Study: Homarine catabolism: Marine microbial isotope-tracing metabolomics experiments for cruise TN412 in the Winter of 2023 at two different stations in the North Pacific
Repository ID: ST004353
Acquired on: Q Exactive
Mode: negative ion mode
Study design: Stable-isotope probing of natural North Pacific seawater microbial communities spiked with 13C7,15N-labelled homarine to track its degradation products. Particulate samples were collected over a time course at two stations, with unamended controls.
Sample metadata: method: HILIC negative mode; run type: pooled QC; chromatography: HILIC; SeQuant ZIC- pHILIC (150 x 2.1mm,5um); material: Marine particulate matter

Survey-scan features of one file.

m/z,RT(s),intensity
162.959,532,9.9e5
228.932,532,8.0e5
166.957,532,5.8e5
80.011,532,5.5e5
146.965,532,4.1e5
116.928,532,4.0e5
294.904,532,4.0e5
400.868,532,3.5e5
106.040,533,5.7e5
334.897,533,3.1e5
76.969,536,3.5e5
75.008,541,5.2e5
150.041,543,4.6e5
75.008,544,5.3e5
61.987,552,2.9e6
162.959,552,1.1e6
228.932,552,8.5e5
100.985,552,8.0e5
122.967,552,7.4e5
188.939,552,7.2e5
294.904,552,6.0e5
400.868,552,5.0e5
334.897,552,3.8e5
166.957,552,3.7e5
80.011,552,3.0e5
94.980,554,2.6e6
172.957,554,3.6e5
61.996,576,5.9e5
62.996,578,5.3e6
80.916,580,4.5e7
78.918,580,3.8e7
61.995,580,6.8e6
140.918,580,4.2e6
142.916,580,4.1e6
155.001,580,2.9e5
178.844,582,5.6e5
160.842,582,5.6e5
252.884,583,3.4e5
158.844,583,2.9e5
180.842,584,6.2e5
61.001,584,5.7e5
182.824,588,2.9e6
180.826,588,1.5e6
254.882,588,3.4e5
87.044,588,2.9e5
184.822,589,1.4e6
106.040,594,3.6e5
61.001,595,4.2e5
61.987,595,1.2e6
61.987,608,1.6e6
94.980,608,2.0e6
80.964,608,6.2e5
106.040,608,3.3e5
96.969,615,4.3e5
94.924,615,3.1e5
134.894,616,7.5e5
61.987,617,1.2e6
61.001,617,3.5e5
136.891,619,2.9e5
134.894,619,9.2e5
187.097,619,4.5e5
215.033,619,3.6e5
155.001,623,1.9e6
244.083,623,1.2e6
208.934,625,4.7e5
136.877,625,4.2e5
138.874,625,4.2e5
106.040,627,1.6e6
83.024,627,3.8e5
246.057,629,4.1e5
92.927,630,2.2e6
94.924,630,1.5e6
83.024,635,3.1e5
61.987,642,9.3e5
106.040,655,1.1e6
106.040,659,1.2e6
245.043,666,3.2e5
184.007,675,3.4e5
142.972,675,3.2e5
140.975,675,3.1e5
70.945,676,1.5e6
72.942,677,1.4e6
61.987,678,7.4e6
96.969,681,5.1e6
146.866,683,4.4e5
144.869,683,4.3e5
88.003,683,3.0e5
92.927,684,2.5e6
94.924,684,1.8e6
130.888,684,4.4e5
128.891,684,3.6e5
96.921,684,3.3e5
106.040,685,1.7e6
134.894,685,5.8e5
208.934,685,5.0e5
107.035,685,4.3e5
83.024,685,3.9e5
109.040,685,3.6e5
80.916,685,3.3e5
215.033,685,3.1e5
80.964,687,4.3e5
129.018,687,4.1e5
166.054,694,6.0e5
90.970,695,3.2e5
61.987,696,2.5e6
115.003,702,1.2e6
208.934,702,4.7e5
71.013,702,3.5e5
96.976,702,3.3e5
94.979,703,8.8e6
172.957,703,3.7e6
154.947,703,1.7e6
76.969,703,1.2e6
232.925,703,5.4e5
173.957,703,3.8e5
194.939,703,3.1e5
95.979,704,4.6e5
106.040,705,1.6e6
124.006,705,9.9e5
83.024,705,3.9e5
128.032,709,1.2e6
107.035,710,3.6e5
109.040,710,3.2e5
80.964,715,5.8e5
267.072,722,4.0e6
145.061,722,6.0e5
289.055,722,4.1e5
106.040,727,1.6e6
83.024,727,4.7e5
341.109,731,6.3e5
165.019,736,1.7e6
121.028,737,6.9e5
116.928,737,3.0e5
83.024,743,4.0e5
106.040,743,1.3e6
107.035,743,3.9e5
116.927,747,3.3e5
162.959,748,3.2e5
104.034,749,5.1e5
90.970,749,3.5e5
104.034,752,4.6e5
61.987,757,1.7e6
128.034,760,5.1e5
168.027,763,6.8e5
106.040,765,2.2e6
102.055,765,7.6e5
109.040,765,5.6e5
147.042,765,5.4e5
83.024,765,4.9e5
91.029,765,4.5e5
107.035,765,4.2e5
132.056,765,3.3e5
146.045,766,5.7e6
128.034,766,7.8e5
152.059,766,7.8e5
151.062,767,5.3e5
61.001,768,3.0e5
317.055,773,4.5e5
116.928,776,3.7e5
132.029,781,9.1e5
61.987,785,1.4e6
90.970,787,3.4e5
106.040,795,2.9e5
61.987,796,1.4e6
116.928,796,4.1e5
80.964,799,4.3e5
61.987,802,1.3e6
106.040,802,3.0e5
147.029,804,4.0e5
117.018,805,6.3e5
90.970,805,3.2e5
116.928,805,4.0e5
61.987,806,1.3e6
162.959,809,3.5e5
61.987,810,1.3e6
133.013,817,1.5e6
90.970,817,3.8e5
116.928,818,4.3e5
106.040,823,1.8e6
109.040,823,4.2e5
107.035,830,3.6e5
83.024,831,3.3e5
116.928,834,4.8e5
175.024,835,4.9e5
179.056,839,3.6e5
61.987,839,2.1e6
134.894,839,8.1e5
80.916,839,5.5e5
78.918,839,4.8e5
100.985,839,3.9e5
122.967,839,3.3e5
228.932,839,3.2e5
165.019,843,6.4e5
133.013,846,1.7e6
61.987,846,1.3e6
116.928,850,5.1e5
106.040,851,1.5e6
107.035,851,4.0e5
109.040,851,3.9e5
90.970,852,3.8e5
91.029,852,3.0e5
83.024,853,3.9e5
61.987,855,1.1e6
61.987,859,1.2e6
90.970,866,4.0e5
116.928,869,5.1e5
61.987,871,1.1e6
106.040,872,1.8e6
83.024,872,4.3e5
107.035,872,4.2e5
61.987,875,1.2e6
116.927,878,5.4e5
61.987,883,1.3e6
107.035,888,3.6e5
132.056,888,3.1e5
83.024,889,3.6e5
61.001,889,3.2e5
90.970,893,4.2e5
106.040,893,1.7e6
116.927,895,5.7e5
158.934,897,2.9e5
118.941,898,7.7e5
103.998,898,7.3e5
116.928,898,5.7e5
336.859,899,3.2e5
97.958,905,8.8e6
195.927,905,2.6e6
216.909,905,1.5e6
292.895,905,8.9e5
81.952,905,5.3e5
96.959,905,1.0e9
79.956,905,4.7e6
194.927,906,1.5e8
100.959,906,4.4e5
73.028,906,3.4e5
174.937,906,3.4e5
198.919,907,4.7e5
97.958,908,8.1e6
176.916,908,1.9e6
96.712,908,9.7e5
226.929,908,3.7e5
97.030,908,3.4e5
96.941,909,1.7e6
80.964,910,5.8e5
97.207,912,9.5e5
96.712,912,7.8e5
61.996,914,8.0e5
115.075,917,3.1e5
214.081,917,2.9e5
96.712,918,6.0e5
106.040,922,4.5e6
83.024,922,1.6e6
109.040,922,1.3e6
107.035,922,1.0e6
92.024,922,7.5e5
65.013,922,7.4e5
61.001,922,6.8e5
68.013,922,6.7e5
91.029,922,6.6e5
96.942,923,5.7e5
61.995,924,7.3e6
62.996,924,5.7e6
61.987,924,1.4e6
106.040,932,1.9e6
109.040,932,4.6e5
83.024,932,4.5e5
91.029,932,3.7e5
106.040,936,2.0e6
83.024,936,6.3e5
109.040,936,5.1e5
61.001,936,3.8e5
68.013,936,2.9e5
88.987,938,3.9e6
118.941,943,1.1e6
134.894,943,4.7e5
336.859,943,3.4e5
249.977,943,2.9e5
61.987,947,1.1e6
61.987,952,1.4e6
107.035,956,3.1e5
106.040,957,1.0e6
175.024,959,4.4e5
61.987,964,1.0e6
106.040,964,6.2e5
158.934,967,3.0e5
61.987,979,9.8e5
118.941,989,6.8e5
61.001,992,3.0e5
90.970,993,3.2e5
106.040,994,1.3e6
109.040,994,3.3e5
80.964,1003,4.3e5
61.987,1006,9.8e5
90.970,1006,3.9e5
94.992,1009,3.1e5
61.987,1025,9.4e5
90.970,1026,4.0e5
106.040,1028,6.5e5
61.987,1031,1.1e6
166.054,1033,2.9e5
90.970,1036,4.1e5
106.040,1041,9.5e5
90.970,1045,4.5e5
209.009,1053,4.4e5
61.987,1059,9.5e5
106.040,1061,6.8e5
94.992,1061,5.0e5
80.964,1062,5.2e5
117.928,1064,3.2e5
116.928,1066,2.5e6
94.992,1069,5.4e5
96.959,1072,9.2e5
61.987,1073,1.0e6
90.970,1073,4.5e5
61.987,1084,9.7e5
96.959,1084,7.2e5
90.970,1087,4.5e5
106.040,1088,6.1e5
96.959,1091,6.8e5
90.970,1093,4.3e5
61.987,1098,1.0e6
80.964,1099,5.0e5
96.959,1100,6.8e5
80.964,1103,5.0e5
106.040,1105,7.2e5
61.001,1105,3.9e5
90.970,1106,4.7e5
94.980,1109,6.8e5
96.959,1109,6.1e5
106.040,1112,1.4e6
83.024,1112,4.1e5
109.040,1112,3.7e5
107.035,1112,3.2e5
61.987,1118,1.0e6
94.980,1119,6.3e5
96.959,1119,5.4e5
61.987,1125,9.1e5
135.944,1125,5.8e5
80.964,1127,4.4e5
90.970,1135,4.5e5
61.987,1137,8.4e5
61.001,1139,3.7e5
61.987,1147,8.9e5
158.925,1148,5.2e5
282.856,1148,3.3e5
96.959,1149,7.2e5
118.941,1149,6.5e5
238.892,1151,4.4e6
260.874,1151,7.2e5
94.980,1155,5.1e5
61.987,1163,9.1e5
61.987,1167,8.0e5
61.001,1175,3.2e5
109.040,1178,3.3e5
83.024,1178,3.1e5
106.040,1179,1.1e6
107.035,1179,3.1e5
61.001,1182,4.1e5
61.987,1183,8.6e5
94.980,1183,5.4e5
80.964,1183,4.8e5
94.980,1187,5.6e5
61.987,1190,8.1e5
61.987,1198,7.8e5
61.987,1202,7.7e5
106.040,1205,9.7e5
61.987,1214,7.8e5
94.979,1216,5.0e5
61.987,1227,7.6e5
61.987,1237,7.5e5
135.944,1237,5.2e5
61.987,1242,7.5e5
106.040,1242,6.6e5
61.996,1245,3.9e5
94.980,1250,4.8e5
116.928,1256,6.4e5
90.970,1266,5.3e5
61.001,1269,3.8e5
61.987,1269,7.8e5
116.928,1272,5.8e5
90.970,1277,5.0e5
94.980,1277,4.8e5
61.987,1278,7.7e5
61.987,1283,7.2e5
106.040,1285,1.2e6
109.040,1285,4.2e5
83.024,1285,3.8e5
107.035,1285,3.3e5
61.987,1294,7.0e5
90.970,1294,4.6e5
94.979,1299,4.3e5
116.928,1300,5.8e5
135.944,1305,5.7e5
90.970,1305,4.5e5
116.928,1307,5.8e5
61.987,1326,7.4e5
116.928,1326,5.7e5
94.980,1333,4.5e5
61.987,1334,7.1e5
94.980,1339,4.3e5
